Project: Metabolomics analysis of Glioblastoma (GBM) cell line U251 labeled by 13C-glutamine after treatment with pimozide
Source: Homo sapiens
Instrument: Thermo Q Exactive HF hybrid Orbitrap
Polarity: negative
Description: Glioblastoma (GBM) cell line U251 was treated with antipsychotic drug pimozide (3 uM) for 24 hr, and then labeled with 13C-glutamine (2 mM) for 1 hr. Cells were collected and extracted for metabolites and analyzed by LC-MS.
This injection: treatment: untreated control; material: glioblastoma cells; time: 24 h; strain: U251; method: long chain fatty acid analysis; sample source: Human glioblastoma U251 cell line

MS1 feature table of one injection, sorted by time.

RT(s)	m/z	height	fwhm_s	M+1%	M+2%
826	465.359	1.3e5	3	36	-
826	343.249	7.6e4	4	-	-
826	336.992	5.6e4	32	-	-
826	479.375	1.6e5	2	29	-
826	571.495	1.1e5	3	47	-
826	309.205	7.2e4	5	-	-
827	287.223	7.1e4	4	-	-
827	718.469	9.5e4	4	49	-
827	310.239	6.7e4	3	-	-
827	323.221	6.2e4	4	-	-
828	423.289	1.9e5	3	-	-
828	405.300	6.0e4	3	-	-
828	450.308	8.2e4	3	-	-
828	439.307	3.5e5	3	28	-
828	430.318	2.2e5	3	-	-
828	383.317	7.4e4	3	-	-
828	424.292	5.4e4	3	-	-
829	639.471	3.6e5	18	-	-
829	399.323	5.7e4	3	-	-
829	581.343	1.2e5	3	-	-
829	584.300	7.8e4	5	39	-
829	580.340	3.2e5	3	-	-
830	627.461	5.6e4	13	-	-
830	622.456	6.2e4	12	-	-
830	403.307	7.3e4	4	-	-
831	494.362	1.6e5	3	34	-
831	271.228	9.8e4	4	-	-
831	512.307	9.1e4	4	-	-
831	561.322	1.1e5	4	29	-
831	382.145	5.6e4	4	-	-
832	257.230	1.4e5	3	-	-
832	613.338	8.6e4	4	31	-
832	299.223	3.2e5	3	22	-
832	321.205	2.9e5	3	20	-
832	511.304	3.1e5	4	-	-
832	335.221	2.1e5	3	19	-
832	507.442	9.2e4	2	35	-
832	325.275	1.1e5	4	-	-
832	279.233	7.2e4	3	-	-
832	520.305	5.6e4	4	-	-
832	534.356	3.0e5	3	33	-
833	641.537	2.5e5	2	47	15
833	651.353	5.6e4	4	-	-
833	349.275	5.5e4	3	-	-
833	450.307	1.1e5	3	-	-
833	423.288	3.5e5	3	24	-
833	462.323	1.1e5	3	37	-
833	477.343	8.6e4	3	28	-
833	387.312	2.1e5	3	28	-
833	576.331	7.0e4	13	-	-
834	413.339	6.0e4	4	-	-
834	337.287	2.1e5	4	24	-
834	364.225	8.2e4	5	-	-
834	383.292	7.6e4	4	-	-
834	387.005	1.9e5	17	-	-
834	323.259	1.5e5	3	21	-
834	715.371	8.9e4	6	-	-
834	600.331	7.5e4	6	36	-
834	423.258	5.9e4	3	-	-
834	385.010	1.4e5	18	-	-
835	399.028	8.2e4	14	-	-
835	403.021	8.5e4	26	-	-
835	389.003	1.4e5	30	-	-
835	707.397	5.7e4	3	50	46
835	622.409	2.2e5	3	-	-
835	401.023	1.0e5	13	-	-
835	477.261	6.4e4	3	-	-
835	636.426	1.2e5	3	40	-
836	303.233	7.5e4	5	-	-
836	623.412	7.2e4	3	34	-
836	233.191	6.4e4	3	-	-
836	269.212	3.2e5	3	17	-
837	409.278	1.1e5	3	28	-
838	714.388	1.9e5	3	57	-
838	582.415	3.6e5	3	35	-
838	269.248	5.7e4	4	-	-
839	596.430	1.8e5	3	35	-
839	287.223	2.3e5	3	18	-
839	483.442	8.7e4	2	-	-
839	309.205	1.9e5	3	18	-
839	463.307	1.3e5	3	33	-
839	370.146	6.7e4	4	-	-
839	323.221	1.6e5	3	24	-
839	391.209	6.1e4	3	-	-
839	449.291	1.7e5	3	30	-
840	291.233	1.4e5	3	24	-
840	368.317	8.7e4	3	-	-
841	597.511	1.1e5	4	50	-
841	265.217	7.4e4	3	-	-
841	403.298	2.9e5	3	20	18
841	298.247	1.9e5	3	-	-
841	481.297	5.9e4	4	-	-
841	398.292	3.1e5	3	22	-
841	393.260	1.1e5	3	27	-
842	278.221	8.7e4	4	-	-
842	394.905	5.6e4	29	-	-
842	439.307	3.1e5	3	31	7
842	429.286	6.5e4	3	-	-
842	299.223	1.9e5	3	22	-
843	353.307	1.7e5	3	-	-
